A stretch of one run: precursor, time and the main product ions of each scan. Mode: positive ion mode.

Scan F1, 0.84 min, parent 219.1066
| m/z | rel. int. |
|---|---|
| 134.9980 | 61 |
| 147.0083 | 47 |
| 172.9792 | 23 |
| 184.9594 | 53 |
| 194.9392 | 30 |
| 203.1675 | 34 |
| 204.1012 | 43 |
| 217.1028 | 66 |
| 219.1105 | 100 |

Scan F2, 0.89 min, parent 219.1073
| m/z | rel. int. |
|---|---|
| 84.9565 | 33 |
| 142.0867 | 19 |
| 170.0527 | 19 |
| 178.9250 | 17 |
| 194.9459 | 17 |
| 195.9603 | 15 |
| 199.8699 | 17 |
| 200.1345 | 23 |
| 212.9580 | 15 |
| 214.9217 | 28 |
| 219.1090 | 100 |

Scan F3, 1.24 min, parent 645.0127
| m/z | rel. int. |
|---|---|
| 83.0171 | 47 |
| 107.9696 | 41 |
| 164.9288 | 47 |
| 366.4183 | 44 |
| 412.2680 | 31 |
| 422.8560 | 53 |
| 427.0926 | 45 |
| 429.9350 | 36 |
| 436.7582 | 44 |
| 467.1736 | 38 |
| 520.0681 | 38 |
| 558.9808 | 41 |
| 563.8220 | 38 |
| 570.4180 | 48 |
| 602.0270 | 34 |
| 605.0967 | 34 |
| 622.0329 | 100 |
| 623.7833 | 47 |

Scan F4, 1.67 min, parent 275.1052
| m/z | rel. int. |
|---|---|
| 84.9588 | 10 |
| 134.9176 | 5 |
| 158.9257 | 5 |
| 176.9374 | 7 |
| 211.0943 | 8 |
| 216.9609 | 7 |
| 231.0788 | 7 |
| 235.0871 | 11 |
| 249.0228 | 7 |
| 259.0981 | 7 |
| 259.1251 | 6 |
| 275.1083 | 100 |

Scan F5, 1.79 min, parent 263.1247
| m/z | rel. int. |
|---|---|
| 139.0571 | 8 |
| 144.9740 | 4 |
| 194.9410 | 4 |
| 212.9868 | 3 |
| 216.9381 | 3 |
| 229.1419 | 2 |
| 232.9294 | 3 |
| 243.9279 | 3 |
| 261.1308 | 100 |

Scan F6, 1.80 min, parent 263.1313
| m/z | rel. int. |
|---|---|
| 152.0393 | 3 |
| 155.0646 | 3 |
| 218.0803 | 5 |
| 236.0018 | 4 |
| 246.7329 | 2 |
| 261.0722 | 4 |
| 261.1280 | 100 |
| 263.1338 | 27 |

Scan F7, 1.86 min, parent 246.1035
| m/z | rel. int. |
|---|---|
| 194.9444 | 58 |
| 196.0116 | 52 |
| 235.0781 | 46 |
| 246.1034 | 100 |

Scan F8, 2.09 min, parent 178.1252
| m/z | rel. int. |
|---|---|
| 83.9753 | 75 |
| 91.0535 | 93 |
| 119.0434 | 70 |
| 137.0948 | 72 |
| 140.9601 | 60 |
| 149.0108 | 52 |
| 150.0198 | 50 |
| 150.9801 | 65 |
| 155.0701 | 83 |
| 164.9908 | 100 |
| 172.9590 | 88 |
| 174.9730 | 100 |

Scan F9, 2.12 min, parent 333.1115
| m/z | rel. int. |
|---|---|
| 136.9995 | 6 |
| 138.9619 | 9 |
| 149.0568 | 26 |
| 188.9126 | 9 |
| 214.8712 | 9 |
| 227.1998 | 14 |
| 245.0637 | 10 |
| 261.1887 | 5 |
| 272.9906 | 8 |
| 275.1086 | 6 |
| 276.1158 | 8 |
| 295.0137 | 6 |
| 302.1155 | 9 |
| 305.8645 | 7 |
| 307.8596 | 6 |
| 319.0237 | 14 |
| 331.0735 | 9 |
| 333.1136 | 100 |

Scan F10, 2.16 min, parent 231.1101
| m/z | rel. int. |
|---|---|
| 113.0855 | 12 |
| 130.0612 | 10 |
| 142.0661 | 8 |
| 143.0118 | 11 |
| 143.0709 | 22 |
| 144.0749 | 11 |
| 157.0870 | 8 |
| 158.0950 | 100 |
| 159.0957 | 8 |
| 163.0020 | 7 |
| 167.0726 | 10 |
| 168.0740 | 11 |
| 185.1111 | 10 |
| 188.0659 | 9 |
| 203.9660 | 10 |
| 214.0849 | 37 |
| 227.9521 | 8 |
| 231.1131 | 34 |

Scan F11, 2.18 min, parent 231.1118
| m/z | rel. int. |
|---|---|
| 130.0601 | 7 |
| 131.0670 | 5 |
| 134.0535 | 10 |
| 143.0740 | 7 |
| 145.0805 | 6 |
| 154.0628 | 9 |
| 157.8929 | 10 |
| 158.0945 | 100 |
| 159.0948 | 28 |
| 168.0784 | 20 |
| 173.0201 | 11 |
| 175.0387 | 5 |
| 185.1069 | 9 |
| 186.1292 | 8 |
| 188.0708 | 14 |
| 214.0825 | 28 |
| 225.9576 | 7 |
| 231.1091 | 63 |

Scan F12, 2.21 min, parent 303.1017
| m/z | rel. int. |
|---|---|
| 96.0399 | 49 |
| 99.0412 | 51 |
| 117.0621 | 69 |
| 175.0843 | 71 |
| 176.9342 | 60 |
| 194.9029 | 96 |
| 198.8772 | 60 |
| 217.1545 | 38 |
| 220.9516 | 67 |
| 226.0543 | 100 |
| 259.0075 | 44 |
| 283.1087 | 51 |
| 284.1745 | 64 |
| 287.1033 | 71 |

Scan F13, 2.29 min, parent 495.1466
| m/z | rel. int. |
|---|---|
| 83.0200 | 8 |
| 125.0067 | 11 |
| 133.0853 | 10 |
| 154.0587 | 12 |
| 169.0228 | 7 |
| 182.1070 | 10 |
| 185.1272 | 9 |
| 266.8524 | 10 |
| 287.0077 | 8 |
| 312.9855 | 11 |
| 334.8886 | 8 |
| 375.1942 | 9 |
| 377.1936 | 8 |
| 401.0857 | 7 |
| 401.1922 | 7 |
| 436.4533 | 9 |
| 492.7751 | 7 |
| 495.1477 | 100 |

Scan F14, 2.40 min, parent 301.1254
| m/z | rel. int. |
|---|---|
| 86.0926 | 10 |
| 104.8710 | 9 |
| 112.0815 | 6 |
| 119.0810 | 3 |
| 196.0943 | 6 |
| 206.0750 | 7 |
| 215.9079 | 3 |
| 229.9458 | 8 |
| 243.1237 | 7 |
| 253.2185 | 6 |
| 256.0316 | 7 |
| 258.9638 | 7 |
| 261.9475 | 5 |
| 283.1674 | 6 |
| 283.1985 | 3 |
| 295.0995 | 4 |
| 299.1791 | 10 |
| 301.1220 | 100 |

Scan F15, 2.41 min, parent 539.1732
| m/z | rel. int. |
|---|---|
| 105.0666 | 6 |
| 124.9823 | 7 |
| 127.0359 | 8 |
| 203.1404 | 8 |
| 207.0089 | 7 |
| 238.0346 | 8 |
| 261.9805 | 10 |
| 266.8821 | 8 |
| 341.0637 | 7 |
| 350.0026 | 6 |
| 368.0065 | 8 |
| 397.0772 | 5 |
| 419.2220 | 30 |
| 428.1922 | 9 |
| 439.2403 | 13 |
| 459.0731 | 7 |
| 460.8214 | 6 |
| 539.1718 | 100 |

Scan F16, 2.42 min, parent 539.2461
| m/z | rel. int. |
|---|---|
| 117.0679 | 26 |
| 131.0066 | 16 |
| 146.1136 | 25 |
| 270.1001 | 27 |
| 276.9715 | 19 |
| 285.1336 | 21 |
| 305.0744 | 18 |
| 313.1197 | 16 |
| 327.1284 | 20 |
| 419.2250 | 29 |
| 420.2336 | 44 |
| 430.8255 | 18 |
| 432.2788 | 23 |
| 450.0746 | 16 |
| 472.3094 | 18 |
| 473.5045 | 18 |
| 498.6530 | 25 |
| 539.2426 | 100 |

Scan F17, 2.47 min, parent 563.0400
| m/z | rel. int. |
|---|---|
| 127.0757 | 3 |
| 231.1485 | 3 |
| 271.0370 | 3 |
| 291.0599 | 3 |
| 291.1151 | 3 |
| 293.0119 | 100 |
| 294.0145 | 14 |
| 294.9702 | 3 |
| 295.0036 | 10 |
| 301.0905 | 3 |
| 311.0193 | 11 |
| 312.0201 | 4 |
| 344.3374 | 3 |
| 350.9618 | 4 |
| 361.2541 | 3 |
| 485.8265 | 3 |
| 506.9838 | 3 |
| 561.2354 | 4 |

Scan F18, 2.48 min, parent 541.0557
| m/z | rel. int. |
|---|---|
| 116.0244 | 3 |
| 132.0404 | 2 |
| 149.0397 | 2 |
| 156.0096 | 68 |
| 159.1116 | 2 |
| 270.9889 | 2 |
| 271.0307 | 100 |
| 271.1307 | 2 |
| 272.0277 | 13 |
| 273.0260 | 15 |
| 311.9945 | 3 |
| 384.9716 | 2 |
| 393.2155 | 2 |
| 452.8797 | 2 |
| 467.8297 | 2 |
| 498.9796 | 3 |
| 501.0351 | 3 |
| 539.2799 | 2 |

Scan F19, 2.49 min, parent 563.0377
| m/z | rel. int. |
|---|---|
| 119.0726 | 2 |
| 157.0969 | 2 |
| 158.0259 | 3 |
| 271.0323 | 13 |
| 293.0116 | 100 |
| 293.1362 | 3 |
| 294.0128 | 14 |
| 294.8325 | 3 |
| 295.0085 | 12 |
| 311.0248 | 4 |
| 326.9873 | 3 |
| 462.9531 | 3 |
| 463.0962 | 2 |
| 481.2558 | 4 |
| 482.0356 | 2 |
| 510.9661 | 2 |
| 511.4305 | 3 |
| 515.0942 | 2 |

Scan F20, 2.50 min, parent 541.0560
| m/z | rel. int. |
|---|---|
| 92.0477 | 4 |
| 108.0422 | 4 |
| 156.0078 | 58 |
| 157.0113 | 7 |
| 158.0045 | 5 |
| 185.2397 | 3 |
| 271.0294 | 100 |
| 272.0341 | 15 |
| 273.0269 | 9 |
| 309.0653 | 3 |
| 369.1710 | 3 |
| 381.0041 | 3 |
| 424.1272 | 3 |
| 443.0497 | 3 |
| 459.2822 | 3 |
| 505.0972 | 3 |
| 529.7667 | 3 |
| 538.0424 | 4 |

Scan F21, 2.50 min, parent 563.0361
| m/z | rel. int. |
|---|---|
| 101.0599 | 4 |
| 130.0702 | 4 |
| 293.0137 | 100 |
| 294.0101 | 20 |
| 295.0129 | 17 |
| 295.1514 | 4 |
| 296.0175 | 4 |
| 311.0233 | 7 |
| 313.0170 | 7 |
| 328.8408 | 4 |
| 357.0116 | 4 |
| 390.9604 | 4 |
| 400.1948 | 4 |
| 431.7057 | 4 |
| 481.2611 | 26 |
| 515.9941 | 4 |
| 517.9753 | 5 |
| 524.7017 | 5 |

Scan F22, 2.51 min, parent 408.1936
| m/z | rel. int. |
|---|---|
| 212.9428 | 3 |
| 231.9710 | 2 |
| 251.0755 | 2 |
| 267.1010 | 4 |
| 295.1010 | 3 |
| 301.1024 | 4 |
| 330.0836 | 4 |
| 331.2088 | 3 |
| 349.1813 | 47 |
| 350.1854 | 16 |
| 363.1529 | 3 |
| 365.2083 | 3 |
| 365.9922 | 3 |
| 377.3553 | 3 |
| 379.9790 | 5 |
| 401.6814 | 3 |
| 401.9868 | 3 |
| 408.1884 | 100 |

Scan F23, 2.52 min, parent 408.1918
| m/z | rel. int. |
|---|---|
| 157.0091 | 9 |
| 189.1629 | 8 |
| 197.0316 | 10 |
| 242.9521 | 13 |
| 245.1214 | 8 |
| 299.1002 | 9 |
| 302.1241 | 12 |
| 312.9363 | 8 |
| 331.2088 | 17 |
| 340.2181 | 11 |
| 349.1824 | 58 |
| 350.1852 | 13 |
| 352.2098 | 11 |
| 379.1587 | 8 |
| 383.8650 | 15 |
| 384.0075 | 9 |
| 406.3313 | 11 |
| 408.1892 | 100 |

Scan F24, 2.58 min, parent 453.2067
| m/z | rel. int. |
|---|---|
| 143.0478 | 5 |
| 219.0900 | 4 |
| 227.0426 | 5 |
| 245.0667 | 4 |
| 262.1414 | 4 |
| 265.1053 | 6 |
| 311.8241 | 5 |
| 340.9738 | 5 |
| 351.1472 | 5 |
| 370.9152 | 5 |
| 375.0348 | 5 |
| 377.1112 | 5 |
| 402.9191 | 6 |
| 407.1907 | 7 |
| 425.2565 | 6 |
| 446.9487 | 5 |
| 451.2105 | 100 |
| 453.2082 | 74 |

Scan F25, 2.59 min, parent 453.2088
| m/z | rel. int. |
|---|---|
| 185.0738 | 2 |
| 187.9866 | 3 |
| 225.0137 | 3 |
| 275.0616 | 3 |
| 275.1044 | 2 |
| 343.1065 | 2 |
| 349.1759 | 5 |
| 356.9541 | 3 |
| 388.2336 | 3 |
| 388.8174 | 2 |
| 389.7029 | 2 |
| 393.2164 | 5 |
| 407.1841 | 4 |
| 428.2564 | 3 |
| 442.7172 | 2 |
| 451.0669 | 2 |
| 451.2181 | 100 |
| 453.2121 | 52 |

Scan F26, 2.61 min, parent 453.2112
| m/z | rel. int. |
|---|---|
| 393.2076 | 9 |
| 394.2118 | 2 |
| 434.9695 | 1 |
| 451.2148 | 100 |
| 453.2164 | 11 |

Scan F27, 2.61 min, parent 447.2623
| m/z | rel. int. |
|---|---|
| 87.0414 | 5 |
| 89.0574 | 29 |
| 103.0370 | 47 |
| 131.0672 | 11 |
| 133.0829 | 31 |
| 177.1100 | 13 |
| 191.0909 | 7 |
| 221.1384 | 6 |
| 235.1160 | 9 |
| 323.1657 | 9 |
| 342.1920 | 7 |
| 383.2153 | 6 |
| 393.2081 | 13 |
| 411.2264 | 8 |
| 429.1862 | 5 |
| 429.2303 | 100 |
| 430.2416 | 24 |
| 447.2675 | 10 |

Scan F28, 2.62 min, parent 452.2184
| m/z | rel. int. |
|---|---|
| 149.0283 | 3 |
| 227.0728 | 4 |
| 243.0014 | 5 |
| 244.2554 | 4 |
| 283.2666 | 4 |
| 316.7705 | 4 |
| 331.0349 | 4 |
| 349.1829 | 4 |
| 391.0427 | 4 |
| 391.2453 | 4 |
| 393.2075 | 59 |
| 394.2079 | 12 |
| 395.2195 | 6 |
| 407.1873 | 3 |
| 407.3053 | 4 |
| 423.0881 | 4 |
| 450.0573 | 4 |
| 452.2184 | 100 |

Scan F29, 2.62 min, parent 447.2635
| m/z | rel. int. |
|---|---|
| 83.0196 | 10 |
| 87.0419 | 13 |
| 89.0585 | 49 |
| 103.0364 | 55 |
| 131.0664 | 15 |
| 133.0820 | 41 |
| 147.0659 | 21 |
| 177.1134 | 20 |
| 221.1340 | 13 |
| 235.1181 | 12 |
| 327.2000 | 8 |
| 341.1804 | 10 |
| 384.2353 | 9 |
| 393.2043 | 26 |
| 429.2344 | 100 |
| 430.2383 | 33 |
| 431.2444 | 10 |
| 447.2589 | 16 |

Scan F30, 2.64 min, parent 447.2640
| m/z | rel. int. |
|---|---|
| 89.0584 | 58 |
| 103.0367 | 48 |
| 121.0842 | 7 |
| 131.0707 | 11 |
| 133.0839 | 34 |
| 154.0254 | 9 |
| 177.1127 | 8 |
| 191.0886 | 13 |
| 235.1169 | 16 |
| 280.7872 | 10 |
| 341.1731 | 19 |
| 393.2078 | 29 |
| 402.8463 | 8 |
| 411.2193 | 9 |
| 412.4870 | 8 |
| 429.2313 | 100 |
| 430.2389 | 61 |
| 447.2652 | 9 |

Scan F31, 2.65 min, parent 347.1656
| m/z | rel. int. |
|---|---|
| 151.9887 | 4 |
| 152.9443 | 6 |
| 188.8676 | 5 |
| 192.9827 | 10 |
| 240.8969 | 5 |
| 245.1388 | 6 |
| 251.1255 | 5 |
| 275.1168 | 7 |
| 277.8582 | 5 |
| 299.0457 | 5 |
| 305.0215 | 5 |
| 331.1628 | 5 |
| 333.6880 | 11 |
| 343.8775 | 4 |
| 345.0822 | 5 |
| 345.1506 | 15 |
| 347.1646 | 100 |

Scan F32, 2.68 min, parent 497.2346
| m/z | rel. int. |
|---|---|
| 124.9907 | 4 |
| 157.0175 | 4 |
| 188.9404 | 4 |
| 205.0377 | 5 |
| 249.0327 | 6 |
| 271.0357 | 5 |
| 311.2055 | 4 |
| 324.9268 | 5 |
| 329.1009 | 4 |
| 396.0147 | 5 |
| 423.9290 | 5 |
| 435.6807 | 4 |
| 453.2089 | 4 |
| 463.2098 | 5 |
| 478.1696 | 4 |
| 495.2402 | 100 |
| 495.3020 | 6 |
| 497.2352 | 59 |

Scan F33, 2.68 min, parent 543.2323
| m/z | rel. int. |
|---|---|
| 145.0160 | 8 |
| 163.0829 | 10 |
| 189.0425 | 15 |
| 207.0532 | 11 |
| 215.0106 | 9 |
| 223.0626 | 8 |
| 231.0921 | 9 |
| 251.0192 | 8 |
| 257.9457 | 9 |
| 295.1196 | 11 |
| 323.1906 | 9 |
| 434.0152 | 8 |
| 462.0227 | 10 |
| 481.2723 | 9 |
| 497.2245 | 100 |
| 499.4551 | 12 |
| 506.8826 | 9 |
| 541.2733 | 12 |

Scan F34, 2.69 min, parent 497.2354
| m/z | rel. int. |
|---|---|
| 131.0862 | 3 |
| 180.0027 | 2 |
| 241.8647 | 2 |
| 310.9757 | 2 |
| 336.0255 | 2 |
| 431.0522 | 3 |
| 437.2392 | 9 |
| 437.8426 | 3 |
| 437.8949 | 3 |
| 438.2176 | 2 |
| 441.9406 | 2 |
| 456.1137 | 2 |
| 471.9978 | 3 |
| 494.4403 | 2 |
| 495.1012 | 3 |
| 495.1897 | 5 |
| 495.2431 | 100 |
| 497.2368 | 57 |

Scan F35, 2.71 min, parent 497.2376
| m/z | rel. int. |
|---|---|
| 437.2339 | 6 |
| 493.8284 | 1 |
| 495.1576 | 2 |
| 495.2409 | 100 |
| 497.2332 | 13 |

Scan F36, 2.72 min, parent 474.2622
| m/z | rel. int. |
|---|---|
| 87.0403 | 3 |
| 89.0579 | 37 |
| 103.0386 | 8 |
| 117.0890 | 3 |
| 133.0618 | 3 |
| 133.0834 | 30 |
| 134.0874 | 5 |
| 147.0648 | 3 |
| 175.0995 | 3 |
| 177.1095 | 20 |
| 191.0904 | 3 |
| 221.1344 | 5 |
| 309.1874 | 3 |
| 371.2217 | 3 |
| 415.2467 | 4 |
| 459.2782 | 100 |
| 460.2809 | 17 |
| 474.2638 | 3 |

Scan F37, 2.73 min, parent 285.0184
| m/z | rel. int. |
|---|---|
| 80.0509 | 6 |
| 92.0460 | 15 |
| 93.0556 | 3 |
| 96.0754 | 4 |
| 108.0423 | 19 |
| 110.0583 | 5 |
| 132.9604 | 4 |
| 135.1108 | 4 |
| 140.1155 | 5 |
| 156.0089 | 100 |
| 200.0423 | 4 |
| 224.1369 | 5 |
| 242.0575 | 5 |
| 247.2426 | 3 |
| 254.0760 | 4 |
| 260.9758 | 3 |
| 283.1480 | 5 |
| 285.0186 | 47 |

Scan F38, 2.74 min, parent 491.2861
| m/z | rel. int. |
|---|---|
| 89.0568 | 41 |
| 103.0369 | 85 |
| 133.0847 | 58 |
| 143.0851 | 13 |
| 147.0684 | 21 |
| 177.1124 | 30 |
| 191.0891 | 30 |
| 203.9744 | 13 |
| 218.9035 | 15 |
| 221.1400 | 29 |
| 329.0993 | 17 |
| 339.1997 | 17 |
| 371.2459 | 14 |
| 437.2344 | 34 |
| 473.2550 | 100 |
| 474.2600 | 46 |
| 489.2430 | 21 |
| 491.2801 | 36 |

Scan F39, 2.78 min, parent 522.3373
| m/z | rel. int. |
|---|---|
| 87.0416 | 2 |
| 89.0577 | 54 |
| 133.0843 | 54 |
| 134.0906 | 3 |
| 175.0945 | 2 |
| 177.1094 | 18 |
| 221.1360 | 5 |
| 265.1659 | 6 |
| 283.1731 | 3 |
| 309.1915 | 3 |
| 397.2487 | 3 |
| 415.2526 | 3 |
| 459.2747 | 3 |
| 503.3055 | 100 |
| 504.3111 | 23 |
| 505.3120 | 4 |
| 520.3323 | 94 |
| 522.3345 | 4 |

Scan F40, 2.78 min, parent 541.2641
| m/z | rel. int. |
|---|---|
| 215.0896 | 2 |
| 250.1309 | 4 |
| 308.9980 | 3 |
| 353.1470 | 3 |
| 356.1585 | 3 |
| 390.2469 | 2 |
| 409.2015 | 2 |
| 441.3831 | 4 |
| 450.6898 | 2 |
| 457.9955 | 3 |
| 474.4768 | 4 |
| 480.5152 | 5 |
| 481.2530 | 4 |
| 496.0235 | 3 |
| 496.3930 | 4 |
| 528.4836 | 3 |
| 539.2670 | 100 |
| 541.2634 | 50 |

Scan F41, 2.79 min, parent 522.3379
| m/z | rel. int. |
|---|---|
| 87.0434 | 3 |
| 89.0574 | 54 |
| 107.0666 | 3 |
| 131.0686 | 2 |
| 133.0839 | 50 |
| 175.0915 | 2 |
| 177.1103 | 23 |
| 178.1132 | 3 |
| 221.1367 | 5 |
| 265.1614 | 3 |
| 283.1743 | 2 |
| 309.1867 | 5 |
| 459.2858 | 3 |
| 503.3051 | 100 |
| 504.3067 | 20 |
| 505.3138 | 5 |
| 520.3309 | 95 |
| 522.3395 | 6 |

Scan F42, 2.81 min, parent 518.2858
| m/z | rel. int. |
|---|---|
| 87.0436 | 6 |
| 89.0579 | 47 |
| 90.0605 | 3 |
| 103.0367 | 10 |
| 131.0668 | 5 |
| 133.0840 | 38 |
| 134.0849 | 4 |
| 177.1120 | 21 |
| 207.1209 | 3 |
| 221.1360 | 3 |
| 263.1500 | 3 |
| 265.1649 | 3 |
| 353.2123 | 5 |
| 371.2357 | 3 |
| 459.2802 | 3 |
| 503.3065 | 100 |
| 504.3062 | 14 |
| 518.2825 | 5 |

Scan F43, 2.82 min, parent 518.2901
| m/z | rel. int. |
|---|---|
| 87.0415 | 10 |
| 89.0570 | 37 |
| 103.0369 | 7 |
| 132.9228 | 5 |
| 133.0842 | 41 |
| 163.0950 | 6 |
| 177.1123 | 23 |
| 221.1351 | 10 |
| 235.1145 | 7 |
| 323.1776 | 5 |
| 327.2018 | 6 |
| 353.2193 | 7 |
| 359.0747 | 5 |
| 366.8131 | 7 |
| 378.0867 | 7 |
| 459.2708 | 8 |
| 503.3068 | 100 |
| 504.3155 | 28 |

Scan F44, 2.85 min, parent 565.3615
| m/z | rel. int. |
|---|---|
| 87.0425 | 6 |
| 89.0575 | 44 |
| 117.0863 | 3 |
| 133.0841 | 51 |
| 175.0943 | 3 |
| 177.1103 | 16 |
| 221.1373 | 9 |
| 265.1635 | 6 |
| 309.1902 | 4 |
| 327.1996 | 2 |
| 371.2263 | 2 |
| 397.2415 | 3 |
| 459.2843 | 2 |
| 503.3050 | 2 |
| 547.3329 | 100 |
| 548.3347 | 20 |
| 549.3380 | 6 |
| 565.3594 | 44 |

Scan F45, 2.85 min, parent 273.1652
| m/z | rel. int. |
|---|---|
| 89.0589 | 6 |
| 126.0343 | 10 |
| 130.9953 | 6 |
| 133.0851 | 8 |
| 167.0806 | 6 |
| 176.9610 | 7 |
| 177.1132 | 6 |
| 194.0391 | 7 |
| 194.0889 | 6 |
| 207.0167 | 11 |
| 248.9709 | 10 |
| 249.1585 | 8 |
| 265.0313 | 9 |
| 273.1676 | 100 |

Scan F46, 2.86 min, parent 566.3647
| m/z | rel. int. |
|---|---|
| 87.0417 | 3 |
| 89.0573 | 42 |
| 90.0610 | 2 |
| 107.0682 | 2 |
| 131.0686 | 2 |
| 133.0837 | 33 |
| 175.0961 | 2 |
| 177.1102 | 13 |
| 221.1378 | 5 |
| 309.1913 | 2 |
| 353.2207 | 2 |
| 459.2850 | 2 |
| 503.3057 | 3 |
| 547.3329 | 65 |
| 548.3357 | 15 |
| 549.3367 | 5 |
| 564.3588 | 100 |
| 566.3616 | 4 |

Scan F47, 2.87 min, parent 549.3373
| m/z | rel. int. |
|---|---|
| 87.0417 | 8 |
| 89.0580 | 75 |
| 107.0710 | 3 |
| 131.0671 | 6 |
| 133.0843 | 69 |
| 134.0888 | 7 |
| 175.0962 | 4 |
| 177.1105 | 49 |
| 178.1171 | 4 |
| 221.1377 | 17 |
| 265.1643 | 7 |
| 309.1888 | 7 |
| 327.1966 | 3 |
| 353.2159 | 7 |
| 415.2497 | 5 |
| 459.2753 | 4 |
| 503.3103 | 8 |
| 547.3326 | 100 |

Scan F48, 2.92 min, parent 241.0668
| m/z | rel. int. |
|---|---|
| 83.0076 | 4 |
| 159.0652 | 7 |
| 160.0651 | 1 |
| 181.0447 | 27 |
| 182.0468 | 3 |
| 195.1190 | 1 |
| 196.9151 | 1 |
| 199.0536 | 1 |
| 217.0195 | 2 |
| 230.0670 | 1 |
| 241.0658 | 100 |

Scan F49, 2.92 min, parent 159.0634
| m/z | rel. int. |
|---|---|
| 90.9446 | 4 |
| 99.0406 | 5 |
| 100.0463 | 4 |
| 114.9730 | 11 |
| 116.9855 | 4 |
| 117.0482 | 3 |
| 128.9439 | 4 |
| 129.0683 | 17 |
| 130.0238 | 6 |
| 131.0816 | 3 |
| 134.9985 | 3 |
| 135.0275 | 3 |
| 135.9422 | 3 |
| 138.0560 | 6 |
| 141.9605 | 6 |
| 154.9519 | 5 |
| 159.0632 | 100 |

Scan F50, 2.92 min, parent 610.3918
| m/z | rel. int. |
|---|---|
| 87.0431 | 2 |
| 89.0576 | 26 |
| 90.0634 | 2 |
| 107.0720 | 1 |
| 131.0693 | 2 |
| 133.0844 | 26 |
| 134.0912 | 2 |
| 177.1100 | 10 |
| 265.1629 | 2 |
| 309.1902 | 4 |
| 415.2548 | 1 |
| 516.5582 | 1 |
| 591.2927 | 1 |
| 591.3614 | 37 |
| 592.3594 | 12 |
| 593.3649 | 4 |
| 608.3852 | 100 |
| 610.3904 | 10 |

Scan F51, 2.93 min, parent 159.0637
| m/z | rel. int. |
|---|---|
| 97.9887 | 7 |
| 98.9719 | 5 |
| 99.0402 | 12 |
| 106.9908 | 8 |
| 114.9644 | 7 |
| 117.9504 | 14 |
| 119.0486 | 7 |
| 126.0209 | 10 |
| 128.0477 | 8 |
| 129.0700 | 14 |
| 131.1181 | 7 |
| 143.9753 | 9 |
| 146.0410 | 4 |
| 153.9491 | 6 |
| 156.0308 | 8 |
| 159.0618 | 100 |

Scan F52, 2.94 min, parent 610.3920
| m/z | rel. int. |
|---|---|
| 87.0427 | 3 |
| 89.0578 | 28 |
| 90.0609 | 1 |
| 131.0690 | 2 |
| 133.0840 | 28 |
| 134.0877 | 1 |
| 177.1098 | 10 |
| 219.1143 | 1 |
| 221.1365 | 4 |
| 353.2174 | 1 |
| 397.2413 | 1 |
| 573.3568 | 1 |
| 591.3591 | 40 |
| 592.3604 | 9 |
| 593.3690 | 2 |
| 608.3180 | 2 |
| 608.3860 | 100 |
| 610.3923 | 5 |

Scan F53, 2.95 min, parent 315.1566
| m/z | rel. int. |
|---|---|
| 90.0615 | 2 |
| 100.0261 | 3 |
| 124.0807 | 2 |
| 133.0846 | 4 |
| 145.0167 | 3 |
| 159.0658 | 2 |
| 183.0764 | 4 |
| 189.0403 | 2 |
| 193.0563 | 2 |
| 196.0828 | 2 |
| 207.0489 | 3 |
| 218.0692 | 2 |
| 232.1337 | 3 |
| 251.0783 | 4 |
| 277.0940 | 3 |
| 293.1420 | 8 |
| 294.1461 | 3 |
| 315.1563 | 100 |

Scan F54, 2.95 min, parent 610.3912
| m/z | rel. int. |
|---|---|
| 87.0427 | 3 |
| 89.0578 | 31 |
| 133.0837 | 30 |
| 134.0880 | 2 |
| 175.0935 | 2 |
| 177.1126 | 8 |
| 221.1405 | 2 |
| 309.1877 | 1 |
| 441.2766 | 1 |
| 547.3434 | 2 |
| 591.3586 | 42 |
| 592.3588 | 13 |
| 593.3605 | 2 |
| 608.3869 | 100 |
| 610.3906 | 7 |

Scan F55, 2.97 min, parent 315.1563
| m/z | rel. int. |
|---|---|
| 89.0589 | 8 |
| 103.0408 | 8 |
| 120.0756 | 8 |
| 134.0860 | 7 |
| 149.0555 | 7 |
| 163.0269 | 23 |
| 177.1083 | 9 |
| 207.0563 | 7 |
| 220.0285 | 7 |
| 235.0428 | 7 |
| 251.0787 | 18 |
| 277.0892 | 15 |
| 278.0326 | 7 |
| 290.0558 | 10 |
| 293.1379 | 18 |
| 301.9007 | 9 |
| 303.1116 | 7 |
| 315.1586 | 100 |

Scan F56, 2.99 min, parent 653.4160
| m/z | rel. int. |
|---|---|
| 87.0443 | 9 |
| 89.0583 | 53 |
| 90.0604 | 7 |
| 115.0723 | 6 |
| 132.0751 | 5 |
| 133.0840 | 65 |
| 134.0918 | 7 |
| 177.1107 | 31 |
| 219.1232 | 5 |
| 221.1398 | 11 |
| 265.1636 | 8 |
| 327.2066 | 8 |
| 353.2243 | 6 |
| 436.0659 | 6 |
| 635.3871 | 100 |
| 636.3892 | 25 |
| 637.4023 | 9 |
| 653.4151 | 78 |

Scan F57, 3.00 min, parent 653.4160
| m/z | rel. int. |
|---|---|
| 87.0426 | 7 |
| 89.0579 | 52 |
| 90.0603 | 2 |
| 131.0705 | 8 |
| 133.0843 | 68 |
| 134.0845 | 3 |
| 177.1100 | 18 |
| 178.1145 | 3 |
| 221.1348 | 3 |
| 265.1619 | 3 |
| 353.2080 | 3 |
| 547.3173 | 3 |
| 591.3610 | 2 |
| 635.3841 | 88 |
| 636.3900 | 37 |
| 637.3895 | 11 |
| 651.3478 | 4 |
| 653.4139 | 100 |

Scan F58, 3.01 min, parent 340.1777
| m/z | rel. int. |
|---|---|
| 89.0587 | 6 |
| 90.0635 | 2 |
| 113.0578 | 2 |
| 133.0837 | 6 |
| 144.0726 | 2 |
| 164.1120 | 2 |
| 186.0602 | 2 |
| 233.0633 | 3 |
| 278.0016 | 2 |
| 282.0946 | 2 |
| 308.8539 | 2 |
| 314.8615 | 2 |
| 329.6825 | 2 |
| 331.2181 | 2 |
| 337.6719 | 4 |
| 338.1710 | 3 |
| 338.6678 | 2 |
| 340.1769 | 100 |

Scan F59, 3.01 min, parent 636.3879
| m/z | rel. int. |
|---|---|
| 87.0413 | 22 |
| 89.0581 | 62 |
| 133.0840 | 100 |
| 134.0861 | 6 |
| 161.1177 | 7 |
| 175.0965 | 6 |
| 177.1100 | 65 |
| 219.1245 | 7 |
| 221.1394 | 34 |
| 266.1711 | 8 |
| 309.1805 | 9 |
| 353.2221 | 11 |
| 371.2249 | 7 |
| 397.2439 | 7 |
| 547.3318 | 9 |
| 548.3223 | 9 |
| 592.3501 | 5 |
| 636.3820 | 21 |

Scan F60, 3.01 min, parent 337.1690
| m/z | rel. int. |
|---|---|
| 89.0580 | 23 |
| 124.0798 | 6 |
| 133.0830 | 15 |
| 144.0732 | 8 |
| 145.0172 | 9 |
| 161.0624 | 6 |
| 166.0901 | 11 |
| 177.1095 | 20 |
| 188.1074 | 7 |
| 189.0524 | 6 |
| 196.0833 | 6 |
| 207.0529 | 5 |
| 227.0972 | 5 |
| 251.0773 | 12 |
| 277.0948 | 9 |
| 321.1198 | 6 |
| 329.1821 | 10 |
| 337.1691 | 100 |

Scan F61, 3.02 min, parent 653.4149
| m/z | rel. int. |
|---|---|
| 87.0424 | 6 |
| 89.0576 | 65 |
| 90.0603 | 3 |
| 117.0898 | 4 |
| 131.0687 | 3 |
| 133.0843 | 53 |
| 134.0866 | 8 |
| 175.0939 | 4 |
| 177.1110 | 21 |
| 221.1356 | 4 |
| 265.1583 | 5 |
| 283.1778 | 3 |
| 309.1908 | 4 |
| 441.2640 | 4 |
| 635.3848 | 100 |
| 636.3859 | 34 |
| 637.3923 | 3 |
| 653.4146 | 95 |

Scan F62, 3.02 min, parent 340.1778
| m/z | rel. int. |
|---|---|
| 89.0600 | 3 |
| 133.0637 | 2 |
| 133.0827 | 2 |
| 137.1000 | 2 |
| 165.0471 | 2 |
| 177.1092 | 2 |
| 188.0976 | 2 |
| 191.0225 | 2 |
| 205.0111 | 2 |
| 210.1156 | 3 |
| 217.1042 | 2 |
| 223.0954 | 2 |
| 233.9147 | 3 |
| 279.0972 | 2 |
| 285.1811 | 3 |
| 329.9665 | 3 |
| 338.1660 | 6 |
| 340.1772 | 100 |

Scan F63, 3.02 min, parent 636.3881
| m/z | rel. int. |
|---|---|
| 87.0408 | 20 |
| 89.0573 | 100 |
| 103.0372 | 6 |
| 133.0845 | 96 |
| 134.0775 | 6 |
| 161.1211 | 6 |
| 175.0930 | 9 |
| 177.1090 | 62 |
| 221.1376 | 20 |
| 227.1293 | 6 |
| 309.2024 | 13 |
| 353.2122 | 10 |
| 371.2192 | 6 |
| 392.7705 | 7 |
| 441.2791 | 7 |
| 477.0692 | 7 |
| 591.3604 | 8 |
| 636.3819 | 24 |

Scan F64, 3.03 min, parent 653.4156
| m/z | rel. int. |
|---|---|
| 87.0423 | 11 |
| 89.0575 | 74 |
| 90.0600 | 13 |
| 133.0842 | 97 |
| 134.0881 | 14 |
| 177.1097 | 65 |
| 178.1138 | 6 |
| 221.1364 | 10 |
| 311.0801 | 5 |
| 397.2451 | 7 |
| 591.3564 | 5 |
| 600.2856 | 6 |
| 635.3107 | 5 |
| 635.3821 | 100 |
| 636.3874 | 26 |
| 637.3942 | 14 |
| 650.3682 | 9 |
| 653.4116 | 83 |

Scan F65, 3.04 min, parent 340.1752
| m/z | rel. int. |
|---|---|
| 89.0590 | 8 |
| 126.0875 | 4 |
| 189.0483 | 4 |
| 189.0656 | 5 |
| 200.9904 | 4 |
| 219.0729 | 4 |
| 237.0758 | 5 |
| 239.1229 | 4 |
| 241.1093 | 4 |
| 255.0272 | 4 |
| 260.1339 | 5 |
| 268.9085 | 4 |
| 293.0665 | 4 |
| 313.0407 | 5 |
| 315.1467 | 5 |
| 332.9031 | 5 |
| 338.1666 | 6 |
| 340.1772 | 100 |

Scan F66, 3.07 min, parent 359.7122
| m/z | rel. int. |
|---|---|
| 89.0587 | 100 |
| 107.0674 | 20 |
| 124.0780 | 18 |
| 133.0829 | 81 |
| 144.0734 | 24 |
| 166.0908 | 65 |
| 175.0975 | 23 |
| 188.1005 | 66 |
| 210.1196 | 24 |
| 233.0714 | 30 |
| 251.0773 | 49 |
| 254.1540 | 19 |
| 283.1779 | 40 |
| 323.0439 | 15 |
| 337.6684 | 20 |
| 351.2021 | 74 |
| 351.7096 | 19 |
| 352.2009 | 40 |

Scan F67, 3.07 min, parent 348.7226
| m/z | rel. int. |
|---|---|
| 80.0488 | 21 |
| 87.0462 | 11 |
| 89.0572 | 100 |
| 102.0644 | 27 |
| 117.0884 | 9 |
| 133.0856 | 99 |
| 146.0927 | 25 |
| 155.1003 | 32 |
| 164.0976 | 11 |
| 166.0836 | 9 |
| 177.1084 | 26 |
| 199.1284 | 10 |
| 221.1347 | 39 |
| 239.1471 | 11 |
| 243.1429 | 13 |
| 283.1798 | 14 |
| 321.9135 | 11 |
| 347.1658 | 34 |

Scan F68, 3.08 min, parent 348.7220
| m/z | rel. int. |
|---|---|
| 89.0573 | 100 |
| 111.0713 | 8 |
| 124.0789 | 12 |
| 133.0836 | 70 |
| 146.0927 | 7 |
| 155.0974 | 19 |
| 166.0896 | 7 |
| 173.1095 | 10 |
| 174.0701 | 8 |
| 177.1118 | 32 |
| 213.1088 | 7 |
| 283.1680 | 8 |
| 298.1823 | 9 |
| 340.2094 | 10 |
| 340.7120 | 11 |
| 341.2066 | 8 |
| 347.1524 | 12 |
| 347.2008 | 8 |

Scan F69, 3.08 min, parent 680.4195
| m/z | rel. int. |
|---|---|
| 89.0581 | 100 |
| 107.0721 | 16 |
| 117.0950 | 13 |
| 131.0714 | 27 |
| 133.0842 | 100 |
| 171.1159 | 14 |
| 177.1072 | 38 |
| 178.1162 | 15 |
| 221.1367 | 35 |
| 258.0400 | 12 |
| 260.9194 | 13 |
| 265.1656 | 16 |
| 327.2084 | 13 |
| 353.2136 | 22 |
| 521.0546 | 14 |
| 591.3613 | 21 |
| 627.3318 | 15 |
| 680.4161 | 72 |

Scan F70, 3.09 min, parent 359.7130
| m/z | rel. int. |
|---|---|
| 89.0581 | 100 |
| 91.0772 | 13 |
| 133.0837 | 59 |
| 144.0758 | 43 |
| 148.9508 | 13 |
| 163.0317 | 12 |
| 163.0764 | 21 |
| 166.0893 | 41 |
| 177.1100 | 27 |
| 181.0455 | 21 |
| 185.9808 | 12 |
| 188.1011 | 41 |
| 210.1184 | 36 |
| 218.1023 | 22 |
| 262.1221 | 27 |
| 337.6751 | 23 |
| 348.9047 | 17 |
| 351.1959 | 61 |

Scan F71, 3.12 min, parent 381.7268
| m/z | rel. int. |
|---|---|
| 89.0583 | 100 |
| 111.1204 | 9 |
| 124.0786 | 8 |
| 133.0837 | 64 |
| 144.0737 | 16 |
| 163.0299 | 11 |
| 166.0903 | 63 |
| 177.1102 | 29 |
| 188.0999 | 22 |
| 196.0819 | 12 |
| 210.1145 | 28 |
| 221.1391 | 26 |
| 254.1410 | 18 |
| 265.1627 | 11 |
| 359.1786 | 13 |
| 362.7301 | 18 |
| 373.2090 | 41 |
| 373.7159 | 13 |

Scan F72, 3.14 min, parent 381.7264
| m/z | rel. int. |
|---|---|
| 87.0417 | 11 |
| 89.0569 | 100 |
| 133.0848 | 61 |
| 144.0777 | 33 |
| 166.0889 | 54 |
| 175.0975 | 10 |
| 177.1112 | 39 |
| 188.1042 | 27 |
| 189.0268 | 9 |
| 189.0497 | 13 |
| 199.1238 | 16 |
| 210.1178 | 55 |
| 218.0958 | 10 |
| 232.1291 | 23 |
| 249.1078 | 10 |
| 251.0788 | 9 |
| 362.2309 | 12 |
| 373.2105 | 58 |

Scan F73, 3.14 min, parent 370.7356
| m/z | rel. int. |
|---|---|
| 80.0513 | 19 |
| 87.0376 | 8 |
| 89.0580 | 100 |
| 90.0619 | 8 |
| 111.0699 | 17 |
| 131.0647 | 8 |
| 133.0838 | 87 |
| 134.0879 | 9 |
| 146.0927 | 11 |
| 155.1015 | 10 |
| 166.0835 | 14 |
| 168.1035 | 15 |
| 177.1095 | 63 |
| 188.1016 | 8 |
| 221.1381 | 10 |
| 243.1501 | 14 |
| 362.2232 | 15 |
| 369.1796 | 14 |

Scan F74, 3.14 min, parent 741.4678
| m/z | rel. int. |
|---|---|
| 87.0439 | 8 |
| 89.0571 | 35 |
| 90.0616 | 6 |
| 131.0669 | 6 |
| 133.0836 | 72 |
| 134.0908 | 6 |
| 177.1093 | 23 |
| 239.1476 | 4 |
| 265.1656 | 8 |
| 319.1578 | 4 |
| 367.1826 | 4 |
| 416.2538 | 4 |
| 522.9503 | 4 |
| 723.4334 | 40 |
| 724.4392 | 11 |
| 725.4370 | 7 |
| 737.2955 | 4 |
| 741.4689 | 100 |

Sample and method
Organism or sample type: Homo sapiens
Acquired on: maXis impact HD
Preparation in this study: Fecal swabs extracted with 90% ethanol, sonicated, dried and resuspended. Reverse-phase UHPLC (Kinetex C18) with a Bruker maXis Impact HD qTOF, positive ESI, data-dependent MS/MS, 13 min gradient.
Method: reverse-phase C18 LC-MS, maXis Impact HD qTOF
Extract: 90% ethanol-water
Material: stool (fecal swab)
Title: American Gut Phase 1 - Metabolomics
